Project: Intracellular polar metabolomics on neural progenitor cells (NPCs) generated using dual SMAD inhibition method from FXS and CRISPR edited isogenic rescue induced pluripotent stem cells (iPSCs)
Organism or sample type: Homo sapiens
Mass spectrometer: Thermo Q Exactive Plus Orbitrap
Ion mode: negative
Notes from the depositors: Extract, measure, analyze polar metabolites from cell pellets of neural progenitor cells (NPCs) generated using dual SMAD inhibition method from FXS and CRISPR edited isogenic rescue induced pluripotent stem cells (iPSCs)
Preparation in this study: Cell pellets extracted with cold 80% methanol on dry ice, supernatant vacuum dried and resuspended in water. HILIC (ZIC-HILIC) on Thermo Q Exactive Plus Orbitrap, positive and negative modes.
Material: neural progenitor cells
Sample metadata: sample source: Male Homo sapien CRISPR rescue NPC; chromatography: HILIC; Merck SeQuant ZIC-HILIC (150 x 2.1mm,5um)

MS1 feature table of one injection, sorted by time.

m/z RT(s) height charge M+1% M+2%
236.078 126 2.7e5 - - -
417.156 126 1.2e5 1 27 -
273.135 126 8.9e4 - - -
165.040 127 3.5e5 - - -
149.096 127 1.9e5 - - -
616.472 127 1.7e5 - - -
893.498 127 1.1e5 - - -
213.149 127 1.1e5 - - -
199.133 127 1.1e5 - - -
92.032 127 1.0e5 - - -
227.068 127 9.4e4 - - -
164.071 127 8.2e4 - - -
114.935 127 7.8e4 - - -
476.279 128 1.4e5 1 23 -
255.066 129 5.2e5 1 20 -
220.101 129 1.7e5 - - -
849.471 129 1.7e5 1 49 -
937.525 129 1.0e5 - - -
165.018 129 9.3e4 - - -
193.086 129 8.0e4 - - -
100.984 129 7.5e4 - - -
90.026 129 7.3e4 - - -
480.311 129 9.2e4 - - -
450.263 130 4.4e5 1 23 -
94.003 130 3.7e5 - - -
76.003 130 3.4e5 - - -
146.054 130 2.4e5 - - -
805.446 130 2.1e5 1 48 -
761.419 130 2.0e5 1 44 -
98.035 130 1.7e5 - - -
717.393 130 1.7e5 1 43 -
199.073 130 1.5e5 - - -
221.093 130 1.5e5 - - -
223.110 130 1.4e5 - - -
72.992 130 1.2e5 - - -
177.041 130 1.2e5 - - -
212.057 130 9.1e4 - - -
141.066 130 9.0e4 - - -
155.107 130 8.5e4 - - -
189.041 130 8.3e4 - - -
190.061 130 7.7e4 - - -
131.044 130 7.0e4 - - -
227.092 130 7.0e4 - - -
145.061 130 6.5e4 - - -
582.342 130 2.0e5 1 29 -
409.236 130 1.3e5 1 21 -
435.252 130 1.0e5 1 26 -
556.325 132 2.9e5 1 28 -
136.998 132 8.1e4 - - -
673.366 132 2.3e5 1 36 9
677.397 132 9.4e4 1 38 -
554.309 132 6.4e4 1 34 -
155.070 133 1.1e5 - - -
629.339 133 1.4e5 1 32 -
199.115 136 2.6e5 - - -
79.956 136 1.6e5 - - -
108.032 136 8.2e4 - - -
181.071 136 7.2e4 - - -
141.091 136 7.0e4 - - -
744.555 136 6.4e4 - - -
139.003 137 9.2e4 - - -
179.034 137 8.7e4 - - -
152.034 137 8.3e4 - - -
134.041 137 7.4e4 - - -
201.113 137 6.4e4 - - -
249.077 138 1.5e5 - - -
208.934 139 1.2e5 - - -
185.117 139 8.5e4 - - -
144.019 139 6.9e4 - - -
114.935 139 6.9e4 - - -
103.002 139 6.5e4 - - -
125.071 139 6.4e4 - - -
415.140 139 1.3e5 1 27 -
152.001 140 1.6e5 - - -
122.975 140 1.5e5 - - -
203.001 140 1.3e5 - - -
135.011 140 1.3e5 - - -
139.006 140 9.9e4 - - -
136.039 140 8.8e4 - - -
235.061 140 7.7e4 - - -
241.108 140 7.4e4 - - -
143.070 140 7.2e4 - - -
116.927 142 3.7e5 - - -
207.011 142 2.8e5 - - -
720.898 142 1.8e5 2 66 -
185.027 142 1.6e5 - - -
107.036 142 1.6e5 - - -
165.018 142 1.2e5 - - -
109.028 142 1.1e5 - - -
110.974 142 1.1e5 - - -
203.057 142 1.0e5 - - -
229.108 142 9.1e4 - - -
95.060 142 7.5e4 - - -
243.087 142 7.4e4 - - -
431.229 143 1.8e5 1 25 -
215.092 143 1.5e5 - - -
163.075 143 1.2e5 - - -
154.086 143 1.0e5 - - -
104.024 143 1.0e5 - - -
136.014 143 8.2e4 - - -
228.160 143 8.0e4 - - -
447.130 143 6.8e4 1 27 -
301.121 143 9.1e4 1 19 -
115.075 144 4.0e5 - - -
160.062 144 3.1e5 - - -
171.102 144 2.6e5 - - -
213.077 144 1.4e5 - - -
360.239 144 1.3e5 1 19 -
149.060 144 1.2e5 - - -
315.181 144 1.2e5 - - -
97.003 144 1.0e5 - - -
199.097 144 9.9e4 - - -
243.124 144 9.7e4 - - -
195.033 144 8.9e4 - - -
285.126 144 8.1e4 1 17 -
187.097 144 7.9e4 - - -
111.044 144 7.3e4 - - -
149.054 144 6.4e4 - - -
556.234 145 4.0e5 1 29 -
417.213 145 8.9e4 - - -
199.006 146 2.4e5 - - -
157.086 146 2.1e5 - - -
163.039 146 1.4e5 - - -
524.208 146 1.0e5 1 25 -
170.081 146 7.8e4 - - -
154.050 146 6.3e4 - - -
261.134 146 1.3e5 1 8 -
338.245 146 7.4e4 1 17 -
151.061 147 2.1e5 - - -
283.119 147 1.8e5 1 8 -
120.895 147 1.8e5 - - -
137.071 147 1.6e5 - - -
154.959 147 7.8e4 - - -
256.120 147 6.8e4 - - -
324.798 149 3.1e5 - - -
172.990 149 2.3e5 - - -
158.071 149 2.1e5 - - -
162.030 149 1.9e5 - - -
167.057 149 1.8e5 - - -
95.012 149 1.7e5 - - -
147.055 149 1.5e5 - - -
122.071 149 1.2e5 - - -
218.104 149 1.2e5 - - -
197.082 149 1.2e5 - - -
199.073 149 1.1e5 - - -
168.041 149 1.1e5 - - -
118.003 149 1.1e5 - - -
201.089 149 1.0e5 - - -
115.029 149 1.0e5 - - -
180.077 149 9.5e4 - - -
240.100 149 9.5e4 - - -
218.068 149 8.8e4 - - -
220.083 149 8.4e4 - - -
253.121 149 7.6e4 - - -
299.114 149 7.6e4 - - -
271.131 149 6.4e4 - - -
210.078 150 3.9e5 - - -
136.047 150 2.6e5 - - -
92.927 150 2.3e5 - - -
138.030 150 2.2e5 - - -
326.795 150 2.1e5 - - -
205.072 150 1.8e5 - - -
169.051 150 1.8e5 - - -
336.859 150 1.6e5 - - -
153.041 150 1.6e5 - - -
118.944 150 1.6e5 - - -
322.801 150 1.5e5 - - -
115.050 150 1.4e5 - - -
140.045 150 1.4e5 - - -
94.924 150 1.4e5 - - -
328.792 150 1.3e5 - - -
139.003 150 9.6e4 - - -
92.032 150 7.5e4 - - -
221.067 150 6.7e4 - - -
111.044 152 8.2e4 - - -
196.010 153 2.4e5 - - -
118.862 153 1.6e5 - - -
334.862 153 1.5e5 - - -
90.970 153 1.0e5 - - -
338.856 153 7.7e4 - - -
149.000 156 1.9e5 - - -
80.915 156 1.4e5 - - -
78.917 156 1.3e5 - - -
165.066 156 1.2e5 - - -
116.947 156 1.1e5 - - -
168.049 156 7.3e4 - - -
118.008 159 7.8e4 - - -
179.034 159 6.3e4 - - -
171.011 160 4.9e5 - - -
142.947 160 1.9e5 - - -
134.006 160 1.7e5 - - -
97.028 162 4.2e5 - - -
162.041 162 1.6e5 - - -
181.991 162 7.8e4 - - -
160.039 162 7.1e4 - - -
245.103 162 7.0e4 - - -
140.950 163 3.1e5 - - -
204.030 163 6.4e4 - - -
139.006 164 2.1e5 - - -
74.989 164 1.2e5 - - -
104.974 164 1.1e5 - - -
220.101 164 9.9e4 - - -
138.055 164 9.0e4 - - -
157.013 164 6.8e4 - - -
76.003 166 2.8e5 - - -
100.998 166 1.0e5 - - -
136.039 166 9.0e4 - - -
92.032 166 9.0e4 - - -
123.030 166 8.6e4 - - -
125.071 166 8.2e4 - - -
149.054 166 7.7e4 - - -
139.974 166 7.2e4 - - -
124.059 166 7.1e4 - - -
149.082 166 6.8e4 - - -
223.061 166 6.8e4 - - -
294.179 166 6.7e4 - - -
164.034 167 7.0e4 - - -
179.034 169 8.8e4 - - -
114.018 172 5.2e5 - - -
204.123 172 3.8e5 - - -
138.066 172 3.7e5 - - -
136.014 172 1.1e5 - - -
79.029 172 1.1e5 - - -
121.003 172 9.6e4 - - -
123.030 172 9.2e4 - - -
170.081 172 8.7e4 - - -
149.993 172 8.6e4 - - -
100.984 172 7.2e4 - - -
231.088 172 6.8e4 - - -
187.073 172 6.6e4 - - -
135.030 173 4.2e5 - - -
142.040 173 1.7e5 - - -
171.077 173 1.2e5 - - -
104.024 173 1.2e5 - - -
117.045 173 1.1e5 - - -
97.003 173 1.1e5 - - -
115.029 173 9.9e4 - - -
178.072 173 9.3e4 - - -
92.032 173 9.2e4 - - -
140.071 173 7.8e4 - - -
94.040 173 7.6e4 - - -
229.072 173 7.2e4 - - -
216.052 173 7.2e4 - - -
165.018 173 6.9e4 - - -
73.016 173 6.8e4 - - -
180.041 173 6.8e4 - - -
100.945 175 6.0e5 - - -
153.029 175 1.4e5 - - -
182.046 175 1.2e5 - - -
170.046 175 9.7e4 - - -
144.019 175 9.2e4 - - -
181.071 175 9.1e4 - - -
154.983 175 9.1e4 - - -
149.071 175 9.1e4 - - -
100.998 175 8.9e4 - - -
218.068 175 8.5e4 - - -
119.043 175 8.3e4 - - -
135.038 175 8.1e4 - - -
134.041 175 8.0e4 - - -
93.044 175 7.9e4 - - -
190.061 175 7.6e4 - - -
103.002 175 7.0e4 - - -
180.015 176 1.4e5 - - -
143.070 176 1.1e5 - - -
149.000 177 6.2e4 - - -
132.048 179 2.1e5 - - -
209.045 179 1.7e5 - - -
213.077 179 1.2e5 - - -
144.066 179 9.9e4 - - -
201.089 179 9.6e4 - - -
181.050 179 9.5e4 - - -
103.998 179 7.6e4 - - -
186.041 179 7.6e4 - - -
164.034 179 7.3e4 - - -
208.934 180 3.3e5 - - -
326.188 180 2.3e5 - - -
97.065 180 1.0e5 - - -
236.105 180 7.1e4 - - -
111.044 180 6.8e4 - - -
117.927 182 1.2e5 - - -
178.050 182 8.8e4 - - -
168.049 183 8.9e4 - - -
122.032 185 1.1e5 - - -
298.156 185 1.0e5 - - -
162.902 185 9.3e4 - - -
132.867 185 6.8e4 - - -
114.934 185 6.5e4 - - -
134.041 186 7.5e4 - - -
157.013 186 7.3e4 - - -
140.071 186 7.3e4 - - -
114.026 186 6.9e4 - - -
135.011 187 4.4e5 - - -
185.046 187 1.4e5 - - -
126.018 187 1.3e5 - - -
108.032 187 1.0e5 - - -
187.073 187 9.8e4 - - -
197.082 187 9.6e4 - - -
212.057 187 9.5e4 - - -
128.926 187 9.4e4 - - -
187.097 187 8.9e4 - - -
139.974 187 7.0e4 - - -
153.066 187 7.0e4 - - -
192.077 187 6.7e4 - - -
215.056 187 6.5e4 - - -
108.019 189 5.7e5 - - -
191.057 189 2.5e5 - - -
177.041 189 1.7e5 - - -
98.035 189 1.7e5 - - -
151.061 189 1.7e5 - - -
147.030 189 1.6e5 - - -
100.998 189 1.5e5 - - -
199.073 189 1.3e5 - - -
97.003 189 1.3e5 - - -
172.070 189 1.2e5 - - -
100.003 189 1.1e5 - - -
84.044 189 1.0e5 - - -
336.899 189 9.7e4 - - -
155.045 189 8.9e4 - - -
218.104 189 8.8e4 - - -
149.054 189 8.5e4 - - -
189.089 189 7.9e4 - - -
138.055 189 7.4e4 - - -
167.045 189 7.2e4 - - -
258.921 189 7.0e4 - - -
220.083 189 6.4e4 - - -
128.938 190 1.6e5 - - -
128.927 192 2.0e5 - - -
104.024 192 1.4e5 - - -
272.883 192 1.2e5 - - -
137.071 192 1.1e5 - - -
180.077 192 9.7e4 - - -
170.046 192 9.4e4 - - -
90.026 192 8.8e4 - - -
158.081 192 8.6e4 - - -
125.071 192 6.3e4 - - -
141.066 193 1.2e5 - - -
79.029 193 1.0e5 - - -
247.119 193 9.2e4 - - -
106.043 193 9.0e4 - - -
217.072 193 8.0e4 - - -
187.097 193 7.7e4 - - -
226.084 193 6.3e4 - - -
85.945 195 1.2e5 - - -
128.885 195 7.3e4 - - -
181.071 195 7.1e4 - - -
150.055 195 6.6e4 - - -
120.995 196 4.9e5 - - -
339.200 196 4.8e5 - - -
174.022 196 2.5e5 - - -
126.941 196 1.9e5 - - -
238.108 196 1.8e5 - - -
79.956 196 1.7e5 - - -
357.062 196 8.4e4 1 15 -
411.090 196 8.2e4 - - -
343.063 196 6.3e4 - - -
136.998 198 1.2e5 - - -
103.002 198 9.5e4 - - -
140.071 198 7.1e4 - - -
166.017 199 1.9e5 - - -
143.070 199 1.1e5 - - -
169.017 199 8.8e4 - - -
485.134 199 7.5e4 - - -
131.043 199 7.0e4 - - -
93.033 200 5.7e5 - - -
170.081 200 1.1e5 - - -
180.077 200 8.9e4 - - -
124.990 202 2.6e5 - - -
176.038 202 1.9e5 - - -
195.905 202 1.3e5 - - -
171.102 202 9.1e4 - - -
149.071 202 6.3e4 - - -
186.113 203 2.4e5 - - -
155.045 203 8.5e4 - - -
111.044 203 8.5e4 - - -
115.014 203 6.7e4 - - -
139.039 205 8.7e4 - - -
174.041 205 7.3e4 - - -
152.034 206 1.1e5 - - -
154.050 206 7.0e4 - - -
118.008 206 6.4e4 - - -
183.066 208 5.2e5 - - -
129.055 208 3.4e5 - - -
117.054 208 1.2e5 - - -
167.978 208 1.0e5 - - -
97.003 208 8.3e4 - - -
96.968 208 6.7e4 - - -
181.071 209 9.2e4 - - -
158.054 210 8.1e4 - - -
149.071 210 7.1e4 - - -
157.013 213 8.4e4 - - -
174.961 213 7.0e4 - - -
203.001 215 2.9e5 - - -
137.071 215 8.3e4 - - -
134.972 215 7.4e4 - - -
216.052 215 6.3e4 - - -
93.044 216 2.0e5 - - -
136.014 216 9.7e4 - - -
151.061 218 1.2e5 - - -
97.003 218 1.2e5 - - -
169.017 218 9.4e4 - - -
